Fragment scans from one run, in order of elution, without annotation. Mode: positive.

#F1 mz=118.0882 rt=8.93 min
91.0051	0.24
118.0880	1.00

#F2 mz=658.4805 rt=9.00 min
81.0304	0.24
115.1133	0.51
117.0921	0.25
173.1519	1.00
174.1633	0.30
214.1555	0.21
231.1936	0.22
243.1782	0.17
250.2007	0.10
251.1886	0.17
272.7015	0.12
289.2367	0.10
291.2229	0.11
307.2432	0.22
311.2210	0.12
313.2030	0.12
342.8415	0.11
369.2641	0.14
421.8086	0.12
427.3068	0.12
429.2886	0.19
450.8204	0.11
465.3415	0.13
485.3446	0.10
487.3304	0.15
561.4034	0.13
600.4503	0.10
642.6686	0.11

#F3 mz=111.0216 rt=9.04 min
110.0727	0.47
111.0672	0.66
111.0927	1.00

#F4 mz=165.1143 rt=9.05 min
124.0396	0.91
165.1124	1.00

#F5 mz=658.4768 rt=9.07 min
101.1096	0.19
115.1135	0.24
117.0914	0.33
117.1160	0.22
173.1544	1.00
174.1554	0.14
195.1233	0.26
214.1655	0.21
243.1749	0.18
247.2059	0.14
272.1923	0.23
278.8240	0.16
289.2478	0.22
301.2097	0.27
330.2557	0.20
365.2820	0.17
387.2686	0.17
424.7655	0.19
437.2485	0.24
487.3254	0.21
504.3600	0.14
505.3627	0.16
560.7298	0.14
621.3998	0.15
622.6915	0.14
654.9343	0.15
655.4478	0.23
656.4625	0.15

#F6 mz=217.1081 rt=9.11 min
80.9495	0.09
148.9325	0.11
200.9238	0.07
217.1050	1.00

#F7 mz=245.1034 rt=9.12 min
107.9662	0.45
160.1150	0.17
226.1799	0.29
229.0987	0.17
245.1005	1.00

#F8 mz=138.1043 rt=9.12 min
137.0902	0.25
137.1088	1.00
138.0824	0.26
138.1023	0.23

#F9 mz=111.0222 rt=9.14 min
110.0702	0.70
110.0914	0.18
111.0571	0.30
111.0717	0.29
111.0929	1.00

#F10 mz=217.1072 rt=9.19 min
106.5261	0.02
217.1050	1.00

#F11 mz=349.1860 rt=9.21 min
191.9001	0.07
221.9402	0.05
347.1843	0.11
349.1850	1.00

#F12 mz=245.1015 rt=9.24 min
107.9723	0.23
158.9587	0.26
168.1464	0.25
186.8789	0.20
227.1029	0.19
245.0987	1.00

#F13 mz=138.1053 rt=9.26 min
110.0830	0.39
138.1037	1.00

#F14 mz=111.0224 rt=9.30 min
78.9965	1.00

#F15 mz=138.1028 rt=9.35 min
137.0747	0.29
137.1089	0.77
138.0787	0.20
138.1032	1.00

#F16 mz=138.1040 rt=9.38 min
80.9483	0.22
138.1026	1.00

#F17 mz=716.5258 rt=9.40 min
87.0442	0.33
115.0743	0.23
115.1119	1.00
116.1158	0.21
117.0914	0.59
117.1077	0.26
173.1548	0.62
175.1350	0.62
192.1592	0.23
233.1817	0.30
243.1776	0.23
255.1576	0.18
272.1957	0.19
291.2235	0.24
307.2455	0.23
311.2203	0.22
347.2745	0.27
409.7720	0.21
438.3101	0.23
444.7672	0.20
523.3763	0.19
543.3973	0.22
562.4036	0.20
659.4769	0.28
680.6441	0.22
713.5394	0.19
714.0490	0.25
714.7339	0.50

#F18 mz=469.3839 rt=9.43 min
202.9692	0.16
226.9541	0.12
258.9154	0.10
287.1821	0.09
301.9579	0.07
306.1957	0.08
408.8059	0.08
420.7823	0.06
422.8034	0.13
423.7778	0.08
463.9942	0.04
467.3793	0.16
469.3783	1.00

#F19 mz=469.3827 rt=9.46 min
232.8982	0.09
240.9242	0.11
242.9551	0.11
296.8579	0.11
344.8079	0.04
362.8306	0.07
364.8215	0.10
420.7802	0.06
422.7932	0.17
424.9576	0.09
431.1050	0.09
440.7991	0.07
448.3317	0.06
464.0729	0.04
467.2260	0.06
469.3781	1.00

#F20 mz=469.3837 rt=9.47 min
184.8851	0.39
287.1512	0.55
287.1809	0.38
298.8798	0.38
301.7922	0.31
302.8142	0.28
302.9787	0.38
344.8184	1.00
356.8834	0.12
362.8351	0.29
401.8207	0.49
405.7614	0.49
405.9556	0.47
407.8339	0.30
420.8012	0.24
422.7935	0.31
423.7938	0.38
425.0148	0.47
430.9176	0.37
440.8178	0.29
440.9650	0.58
450.3190	0.57
461.7924	0.36
463.4652	0.31
466.9828	0.27
467.3892	0.45

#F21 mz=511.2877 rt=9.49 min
90.9982	0.06
107.9681	0.30
142.9386	1.00
143.8213	0.05
144.9344	0.14
160.9532	0.21
170.9645	0.19
200.9236	0.15
226.2163	0.12
233.9159	0.19
287.1666	0.18
306.1388	0.19
323.8699	0.16
340.9692	0.16
396.8025	0.15
440.8033	0.18
450.8370	0.18
462.9132	0.18
469.3766	0.37
470.3729	0.18
491.0990	0.14
509.4977	0.13

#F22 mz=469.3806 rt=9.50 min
185.8879	0.15
188.0329	0.12
191.0008	0.17
215.0064	0.11
218.9402	0.11
224.9859	0.10
227.8330	0.02
266.9803	0.13
287.1816	0.09
330.8480	0.09
367.8613	0.06
422.8179	0.13
423.7896	0.13
440.7906	0.07
467.3575	0.07
469.3843	1.00

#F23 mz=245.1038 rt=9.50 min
106.9998	0.38
107.9667	0.58
124.0871	1.00
158.9638	0.32
161.1004	0.29
162.0660	0.43
222.9918	0.21
245.1036	0.78

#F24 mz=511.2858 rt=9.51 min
121.1068	0.10
142.9394	1.00
158.9634	0.12
160.9563	0.22
177.1116	0.19
193.0762	0.15
208.0619	0.21
217.0345	0.11
245.1781	0.05
287.1684	0.13
302.8563	0.13
317.0031	0.06
320.0124	0.05
400.8482	0.26
414.7640	0.20
420.8034	0.17
426.8445	0.13
440.9954	0.11
445.8266	0.19
449.2180	0.10
450.8235	0.22
466.9906	0.14
469.3748	0.19
470.3781	0.24
511.2821	0.25

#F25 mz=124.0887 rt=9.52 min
122.9633	0.01
123.0565	0.01
123.0906	0.12
123.9864	0.01
124.0394	0.05
124.0876	1.00
124.1181	0.02

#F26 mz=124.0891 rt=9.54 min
105.9525	0.02
124.0879	1.00

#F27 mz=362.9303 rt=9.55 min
90.9779	0.32
113.0199	0.04
158.9632	0.70
159.9263	0.08
161.0195	0.26
182.8941	0.11
226.9545	1.00
227.9593	0.25
294.9394	0.26
300.8854	0.21
361.2126	0.07

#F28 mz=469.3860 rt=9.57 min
234.9767	0.52
261.1324	0.77
281.0827	0.21
288.1793	0.64
362.8295	1.00
387.2098	0.87
399.2118	0.67
401.0674	0.71
418.8599	0.49
427.1557	0.45

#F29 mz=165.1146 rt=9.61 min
124.0809	1.00
148.0841	0.60

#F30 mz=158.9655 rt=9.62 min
90.9757	1.00

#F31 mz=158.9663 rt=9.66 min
90.9768	1.00

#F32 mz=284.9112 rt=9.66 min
80.9525	0.36
90.9777	0.15
124.0775	0.30
200.1025	0.51
200.9191	0.11
216.9247	1.00
218.9305	0.48
240.9141	0.59
246.8963	0.14
247.9450	0.20
256.9207	0.27

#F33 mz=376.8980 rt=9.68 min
80.9499	0.31
90.9746	0.28
106.9700	0.22
128.9531	0.23
140.9727	0.24
158.9659	0.81
206.8922	0.44
207.0519	0.20
215.0684	0.27
226.9492	0.53
238.9147	0.26
240.9152	0.87
240.9940	0.21
242.9279	0.84
248.9844	0.20
260.9175	0.22
262.8699	1.00
263.8632	0.34
276.8428	0.26
280.9166	0.23
306.8976	0.38
306.9483	0.21
308.9026	0.93
310.8824	0.20
330.8595	0.58
362.0514	0.23
375.1987	0.44
375.2390	0.74

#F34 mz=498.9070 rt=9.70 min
158.9689	0.44
162.9043	0.25
200.0495	0.06
226.9526	1.00
283.1745	0.23
295.9458	0.20
300.8801	0.17
319.0443	0.28
340.8785	0.19
349.2620	0.28
362.9175	0.25
362.9495	0.21
369.0066	0.11
372.1386	0.11
390.6938	0.11
390.8430	0.07
418.0408	0.04
421.1382	0.12
460.9070	0.14
478.7774	0.21

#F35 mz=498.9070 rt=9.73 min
90.9895	0.36
172.9221	0.18
223.9064	0.24
226.9532	1.00
232.1013	0.34
293.9232	0.09
294.9367	0.38
298.8727	0.29
322.8641	0.50
339.0175	0.07
340.1389	0.18
360.8378	0.23
362.0314	0.21
362.8533	0.12
390.8599	0.20
410.7833	0.21
453.8560	0.10
454.2396	0.22
482.7977	0.09
497.3834	0.22

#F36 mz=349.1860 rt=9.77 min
248.1206	0.12
278.9777	0.17
280.9625	0.17
283.7695	0.07
347.1716	0.21
347.2069	0.16
349.1824	1.00

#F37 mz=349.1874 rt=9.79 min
78.9547	0.09
204.0740	0.06
276.9559	0.05
347.1703	0.05
349.1880	1.00

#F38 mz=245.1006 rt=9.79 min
107.9675	0.61
158.9656	0.20
160.0467	0.05
226.9818	0.19
245.0992	1.00

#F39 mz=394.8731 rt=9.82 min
158.9673	0.69
180.1881	0.30
226.9523	1.00
344.9937	0.31
350.8420	0.28
356.8289	0.22
393.2054	0.95

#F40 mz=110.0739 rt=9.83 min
99.8313	0.09
108.5188	0.30
110.0737	1.00

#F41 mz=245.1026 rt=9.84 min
91.0328	0.08
201.1150	0.06
216.1251	0.20
245.1026	1.00

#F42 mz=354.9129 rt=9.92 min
200.9233	0.13
216.9223	0.23
218.9205	0.33
220.9332	0.23
240.9214	1.00
242.9115	0.20
288.9547	0.19
290.8957	0.20
308.9041	0.35
338.8702	0.15
353.3568	0.21

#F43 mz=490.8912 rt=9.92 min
216.8935	0.16
238.8810	0.20
240.9175	0.73
241.9024	0.22
244.8765	0.20
262.9034	0.18
280.9017	0.17
308.9085	1.00
312.8826	0.20
314.8755	0.19
319.8014	0.20
322.8685	0.18
330.8804	0.24
331.8870	0.18
338.8702	0.21
342.8347	0.16
348.9067	0.39
351.7989	0.29
361.8506	0.17
376.8917	0.41
378.7890	0.14
380.8156	0.15
382.8340	0.23
400.8471	0.40
418.8537	0.24
428.8358	0.28
488.9925	0.20
489.2956	0.15

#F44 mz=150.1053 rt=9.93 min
109.0803	0.18
123.0919	0.09
133.0728	0.14
150.1024	1.00

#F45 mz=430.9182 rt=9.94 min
158.9600	0.19
226.9532	1.00
226.9881	0.08
227.9520	0.08
240.9198	0.07
294.9393	0.13
300.8837	0.08
322.8759	0.06
343.0653	0.05
362.9171	0.08
363.0115	0.05
368.8790	0.11
387.2208	0.09
390.9730	0.09

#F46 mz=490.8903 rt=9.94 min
158.9633	0.26
226.9651	0.11
230.9301	0.21
240.9160	0.17
242.9446	0.15
244.8925	0.16
284.9008	0.17
285.0976	0.18
286.0659	0.10
286.9114	0.12
308.9057	1.00
309.9043	0.11
312.0508	0.16
320.8552	0.18
332.8783	0.14
342.8582	0.20
348.9017	0.47
376.8914	0.36
380.8600	0.13
400.8477	0.18
400.8773	0.15
416.8849	0.11
423.0386	0.16
426.8292	0.12
428.8403	0.09
444.8075	0.13
444.8860	0.33
488.2724	0.17

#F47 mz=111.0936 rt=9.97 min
74.9739	0.25
78.9979	0.18
87.0048	0.17
88.0250	0.37
89.0041	0.13
91.0297	0.16
92.9480	0.08
92.9875	0.12
97.0091	0.16
97.0294	1.00
98.9622	0.18
100.0133	0.19
100.0344	0.13
101.0129	0.26
107.0134	0.45
109.0366	0.30
111.0919	0.29

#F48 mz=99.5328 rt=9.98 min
79.0187	0.40
88.0231	1.00
91.0257	0.06
96.0113	0.07
97.0089	0.12
97.0298	0.83
98.0272	0.05

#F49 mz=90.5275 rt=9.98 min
79.0181	0.35
80.0360	0.06
88.0237	1.00
90.5270	0.28

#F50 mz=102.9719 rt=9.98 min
79.0185	0.20
84.9608	1.00
88.0243	0.23
97.0298	0.20
102.9709	0.34

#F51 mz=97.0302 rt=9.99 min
78.9897	0.81
86.0276	1.00

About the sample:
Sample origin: Homo sapiens
MS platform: maXis
Study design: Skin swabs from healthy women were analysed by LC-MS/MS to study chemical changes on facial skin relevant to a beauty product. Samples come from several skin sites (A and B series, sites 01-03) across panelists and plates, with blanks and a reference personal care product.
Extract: ethanol-water 1:1
Material: facial skin swab
Method: C18 reverse phase, ESI positive, maXis
Clinical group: healthy
Dataset: Shiseido skin samples
